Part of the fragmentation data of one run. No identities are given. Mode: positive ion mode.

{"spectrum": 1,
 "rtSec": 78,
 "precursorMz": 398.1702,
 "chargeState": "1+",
 "mass_to_charge": [84.081, 124.037, 138.053, 188.035, 203.079, 204.063, 214.047, 221.090, 251.136, 267.077, 285.088, 301.115, 307.150, 334.174, 380.162, 398.171],
 "RelativeIntensity": [2, 6, 7, 5, 9, 7, 4, 37, 3, 22, 17, 23, 15, 79, 6, 100]}

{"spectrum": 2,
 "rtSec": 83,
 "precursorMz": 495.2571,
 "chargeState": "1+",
 "mass_to_charge": [86.097, 110.071, 120.081, 151.047, 152.032, 154.058, 155.043, 169.058, 208.106, 235.117, 236.100, 249.099, 254.111, 321.190, 331.177, 349.185, 350.170, 367.195, 433.208, 450.232, 478.227, 495.254],
 "RelativeIntensity": [1, 3, 1, 1, 1, 1, 6, 1, 12, 3, 6, 2, 20, 21, 1, 9, 1, 25, 3, 20, 12, 100]}

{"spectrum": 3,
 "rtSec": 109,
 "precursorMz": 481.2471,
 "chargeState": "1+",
 "mass_to_charge": [110.071, 280.127, 281.130, 334.137, 335.140, 377.187, 393.211, 394.214, 434.209, 450.231, 451.236, 464.220, 481.246],
 "RelativeIntensity": [1, 5, 7, 2, 5, 1, 3, 17, 1, 1, 12, 1, 100]}

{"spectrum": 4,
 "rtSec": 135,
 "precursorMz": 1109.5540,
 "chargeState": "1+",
 "mass_to_charge": [83.051, 86.097, 94.052, 97.962, 126.055, 131.082, 136.076, 183.149, 217.118, 229.155, 271.200, 271.258, 296.160, 314.170, 391.237, 419.229, 427.255, 617.329, 635.341, 797.659, 797.791, 855.165],
 "RelativeIntensity": [3, 3, 2, 3, 3, 3, 2, 3, 38, 12, 2, 2, 9, 100, 4, 4, 13, 11, 3, 3, 3, 3]}

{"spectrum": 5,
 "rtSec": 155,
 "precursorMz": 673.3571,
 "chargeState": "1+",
 "mass_to_charge": [120.081, 143.118, 144.066, 162.076, 169.097, 171.113, 199.108, 217.134, 229.155, 231.098, 245.129, 259.129, 268.165, 330.202, 387.239, 406.197, 415.235, 503.250],
 "RelativeIntensity": [3, 2, 2, 13, 2, 5, 3, 20, 2, 2, 7, 100, 5, 7, 3, 2, 2, 10]}

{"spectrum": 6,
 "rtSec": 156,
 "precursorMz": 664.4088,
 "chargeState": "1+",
 "mass_to_charge": [84.045, 86.097, 126.055, 180.113, 181.096, 183.149, 207.101, 208.108, 209.093, 211.144, 225.160, 226.120, 229.155, 244.129, 276.171, 321.193, 322.177, 326.207, 339.204, 439.292, 646.394, 664.407],
 "RelativeIntensity": [4, 23, 5, 7, 6, 7, 5, 24, 5, 7, 5, 7, 58, 15, 11, 7, 13, 100, 12, 4, 24, 16]}

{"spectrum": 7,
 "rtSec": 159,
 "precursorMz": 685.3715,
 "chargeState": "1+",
 "mass_to_charge": [86.096, 141.102, 169.133, 185.092, 197.128, 199.180, 201.124, 213.087, 215.139, 217.134, 225.123, 229.154, 231.098, 231.134, 243.134, 245.111, 247.129, 324.191, 326.171, 344.182, 443.251],
 "RelativeIntensity": [14, 2, 3, 18, 13, 3, 3, 54, 40, 3, 5, 3, 4, 4, 21, 7, 12, 4, 4, 100, 6]}

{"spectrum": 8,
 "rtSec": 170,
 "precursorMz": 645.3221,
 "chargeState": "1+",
 "mass_to_charge": [86.097, 110.071, 115.087, 120.081, 127.087, 140.068, 155.081, 183.149, 217.134, 224.103, 229.155, 244.130, 245.128, 252.098, 270.108, 341.183, 371.171, 389.182, 417.178, 473.277, 514.229, 645.315],
 "RelativeIntensity": [4, 4, 6, 4, 3, 6, 4, 4, 27, 11, 100, 2, 3, 7, 21, 3, 6, 20, 10, 3, 2, 9]}

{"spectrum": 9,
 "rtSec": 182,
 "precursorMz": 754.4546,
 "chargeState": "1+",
 "mass_to_charge": [86.096, 126.054, 169.134, 195.114, 197.128, 263.139, 296.196, 360.192, 367.271, 393.250, 395.265, 492.314],
 "RelativeIntensity": [2, 3, 24, 3, 51, 48, 31, 100, 9, 3, 9, 3]}

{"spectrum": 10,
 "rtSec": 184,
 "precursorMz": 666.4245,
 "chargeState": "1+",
 "mass_to_charge": [86.097, 98.060, 120.081, 126.055, 129.102, 130.066, 183.150, 195.113, 200.140, 211.145, 228.133, 229.134, 229.155, 308.196, 325.188, 326.207, 340.224, 342.240, 439.292],
 "RelativeIntensity": [27, 3, 2, 4, 3, 2, 10, 3, 7, 12, 17, 3, 51, 2, 2, 100, 3, 4, 49]}

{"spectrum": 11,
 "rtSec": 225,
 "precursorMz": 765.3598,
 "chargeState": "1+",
 "mass_to_charge": [80.920, 86.097, 123.000, 187.108, 304.310, 383.207, 430.138, 480.194, 514.247, 551.223, 558.261, 644.776, 664.317, 674.091, 703.324, 721.336, 765.359],
 "RelativeIntensity": [1, 4, 1, 2, 1, 9, 1, 2, 2, 2, 1, 2, 12, 1, 2, 26, 100]}

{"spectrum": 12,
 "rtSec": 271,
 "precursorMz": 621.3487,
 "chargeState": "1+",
 "mass_to_charge": [81.070, 84.081, 95.086, 103.039, 129.102, 151.084, 176.992, 185.129, 186.112, 195.003, 225.121, 243.132, 299.258, 305.087, 323.098, 493.252, 603.337, 621.349],
 "RelativeIntensity": [3, 7, 4, 2, 3, 32, 14, 13, 3, 27, 9, 6, 24, 49, 100, 4, 2, 26]}

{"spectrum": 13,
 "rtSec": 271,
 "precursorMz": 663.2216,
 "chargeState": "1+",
 "mass_to_charge": [136.931, 154.942, 172.952, 190.962, 210.968, 228.979, 234.908, 246.989, 252.919, 270.929, 290.934, 299.258, 308.944, 326.955, 331.961, 346.960, 364.972, 387.987, 453.192, 509.220, 515.147, 571.175],
 "RelativeIntensity": [3, 12, 27, 9, 8, 17, 7, 9, 55, 37, 54, 5, 100, 5, 7, 28, 66, 6, 3, 27, 17, 88]}

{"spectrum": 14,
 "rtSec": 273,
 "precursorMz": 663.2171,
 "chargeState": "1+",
 "mass_to_charge": [154.942, 172.952, 190.964, 228.979, 234.910, 246.989, 252.918, 270.929, 275.934, 290.934, 299.257, 308.909, 308.944, 331.960, 346.960, 364.972, 387.986, 435.182, 453.190, 509.218, 515.148, 571.175],
 "RelativeIntensity": [8, 23, 7, 21, 4, 5, 56, 38, 3, 45, 10, 4, 100, 3, 28, 64, 5, 3, 5, 25, 24, 76]}

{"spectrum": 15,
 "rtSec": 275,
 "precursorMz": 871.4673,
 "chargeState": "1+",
 "mass_to_charge": [86.096, 102.961, 176.992, 184.073, 195.003, 256.958, 274.969, 299.258, 344.800, 348.174, 349.003, 401.209, 493.255, 555.205, 573.218, 871.463],
 "RelativeIntensity": [6, 3, 18, 7, 15, 41, 55, 100, 4, 5, 5, 7, 5, 9, 68, 26]}

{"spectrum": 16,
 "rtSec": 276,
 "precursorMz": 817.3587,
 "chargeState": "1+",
 "mass_to_charge": [120.966, 149.021, 176.992, 195.003, 228.987, 246.996, 321.034, 339.046, 501.100, 501.303, 663.357, 725.309, 817.360],
 "RelativeIntensity": [3, 3, 14, 21, 2, 7, 17, 6, 4, 89, 29, 4, 100]}

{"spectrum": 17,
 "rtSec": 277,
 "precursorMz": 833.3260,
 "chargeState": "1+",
 "mass_to_charge": [86.097, 149.013, 158.997, 177.007, 219.018, 237.029, 261.028, 279.038, 291.038, 293.054, 299.257, 300.261, 314.153, 321.050, 347.159, 397.834, 437.098, 455.109, 584.406, 637.182, 833.326],
 "RelativeIntensity": [5, 7, 11, 11, 37, 35, 59, 100, 6, 39, 26, 11, 6, 35, 7, 6, 12, 36, 6, 6, 93]}

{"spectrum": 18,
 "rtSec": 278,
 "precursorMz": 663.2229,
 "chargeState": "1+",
 "mass_to_charge": [136.931, 154.942, 172.953, 190.963, 210.968, 228.979, 234.908, 246.989, 252.919, 270.929, 290.934, 308.944, 326.955, 331.962, 346.960, 364.971, 387.987, 435.180, 453.194, 509.219, 515.148, 571.175],
 "RelativeIntensity": [4, 8, 20, 7, 5, 18, 8, 6, 49, 38, 39, 96, 3, 6, 25, 57, 6, 5, 6, 23, 21, 100]}

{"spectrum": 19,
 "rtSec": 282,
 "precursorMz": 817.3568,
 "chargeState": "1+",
 "mass_to_charge": [101.044, 120.966, 129.972, 131.832, 168.126, 176.992, 195.003, 246.997, 285.242, 299.257, 321.033, 339.045, 501.098, 501.304, 543.315, 592.121, 593.147, 663.358, 817.359],
 "RelativeIntensity": [3, 3, 3, 3, 3, 15, 16, 4, 6, 7, 31, 6, 5, 100, 4, 3, 3, 33, 99]}

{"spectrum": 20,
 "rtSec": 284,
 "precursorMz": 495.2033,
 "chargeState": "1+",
 "mass_to_charge": [115.143, 154.942, 172.952, 190.963, 210.968, 228.979, 246.989, 257.228, 285.004, 285.172, 303.183, 365.137, 403.164, 421.169, 439.176, 495.202],
 "RelativeIntensity": [5, 36, 86, 32, 29, 79, 30, 5, 7, 7, 10, 9, 5, 42, 72, 100]}

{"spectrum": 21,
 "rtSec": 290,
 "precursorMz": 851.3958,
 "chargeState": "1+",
 "mass_to_charge": [279.039, 299.258, 300.261, 301.263, 437.194],
 "RelativeIntensity": [5, 16, 13, 8, 100]}

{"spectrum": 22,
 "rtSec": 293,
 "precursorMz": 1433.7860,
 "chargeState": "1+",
 "mass_to_charge": [81.070, 95.085, 176.992, 195.003, 299.257, 493.254],
 "RelativeIntensity": [2, 3, 4, 100, 30, 74]}

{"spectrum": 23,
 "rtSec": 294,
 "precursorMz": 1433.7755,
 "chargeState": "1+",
 "mass_to_charge": [95.085, 195.003, 228.979, 269.020, 285.998, 290.936, 299.258, 300.259, 308.943, 364.971, 365.966, 435.184, 436.186, 493.254, 510.212, 515.148, 571.175, 572.177, 589.188, 590.181, 646.240, 647.245],
 "RelativeIntensity": [6, 100, 4, 9, 16, 9, 63, 11, 15, 5, 4, 14, 4, 71, 13, 6, 17, 5, 4, 5, 18, 6]}

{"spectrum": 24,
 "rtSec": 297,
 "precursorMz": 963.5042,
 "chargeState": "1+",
 "mass_to_charge": [176.992, 195.003, 269.040, 299.258, 401.207, 475.243, 493.254],
 "RelativeIntensity": [16, 46, 3, 27, 7, 5, 100]}

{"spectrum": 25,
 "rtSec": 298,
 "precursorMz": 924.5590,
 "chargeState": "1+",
 "mass_to_charge": [76.076, 193.963, 215.055, 299.258, 300.262, 436.286, 451.796, 454.292, 473.359, 779.643],
 "RelativeIntensity": [6, 3, 3, 100, 4, 26, 3, 42, 3, 3]}

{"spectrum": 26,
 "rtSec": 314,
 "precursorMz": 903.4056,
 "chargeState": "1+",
 "mass_to_charge": [95.086, 226.939, 244.952, 250.879, 268.891, 291.906, 299.258, 300.261, 305.903, 306.906, 323.910, 324.917, 344.924, 347.933, 361.926, 362.933, 380.944, 403.960, 586.145, 587.148, 628.173, 811.359],
 "RelativeIntensity": [2, 5, 2, 11, 77, 6, 32, 4, 2, 81, 6, 24, 7, 7, 3, 100, 3, 7, 3, 53, 8, 6]}

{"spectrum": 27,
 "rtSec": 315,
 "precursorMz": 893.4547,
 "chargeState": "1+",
 "mass_to_charge": [81.070, 85.101, 95.086, 124.937, 142.948, 198.974, 216.985, 260.930, 278.940, 296.950, 299.258, 423.188, 441.199, 515.234, 577.194, 595.202, 875.440, 893.453],
 "RelativeIntensity": [6, 2, 5, 8, 5, 47, 4, 5, 34, 4, 39, 100, 4, 17, 20, 18, 4, 26]}

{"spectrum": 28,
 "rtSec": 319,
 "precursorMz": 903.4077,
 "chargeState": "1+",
 "mass_to_charge": [95.085, 198.974, 226.939, 244.950, 250.881, 268.891, 291.906, 299.258, 300.262, 306.906, 323.910, 324.916, 344.923, 347.933, 362.933, 403.956, 586.141, 587.147, 628.175, 767.479, 811.358],
 "RelativeIntensity": [5, 6, 6, 2, 12, 62, 5, 29, 5, 75, 3, 26, 3, 6, 100, 9, 3, 49, 6, 5, 4]}

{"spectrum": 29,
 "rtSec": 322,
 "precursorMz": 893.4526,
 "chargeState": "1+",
 "mass_to_charge": [81.070, 83.086, 85.102, 86.097, 95.085, 124.938, 142.948, 146.982, 198.974, 216.985, 260.929, 278.940, 296.951, 299.258, 423.188, 441.199, 515.236, 559.184, 577.191, 595.203, 893.457],
 "RelativeIntensity": [4, 4, 2, 2, 7, 8, 5, 2, 47, 5, 7, 38, 4, 34, 100, 5, 21, 4, 26, 24, 29]}

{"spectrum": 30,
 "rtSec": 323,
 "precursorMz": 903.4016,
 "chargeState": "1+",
 "mass_to_charge": [86.096, 95.085, 198.974, 226.940, 250.880, 268.891, 291.906, 299.257, 300.260, 305.898, 306.906, 323.908, 324.917, 344.922, 347.934, 361.923, 362.934, 362.979, 403.960, 587.148, 628.178, 767.474],
 "RelativeIntensity": [3, 3, 9, 8, 14, 74, 7, 39, 4, 4, 87, 4, 26, 3, 8, 4, 100, 4, 9, 62, 4, 8]}

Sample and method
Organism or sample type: Bacillus subtilis
Instrument: Q-Exactive
Study: SystemWide MS course MZmine-GNPS tutorial Test Data
Keywords: Metabolomics, MZmine, GNPS, test data
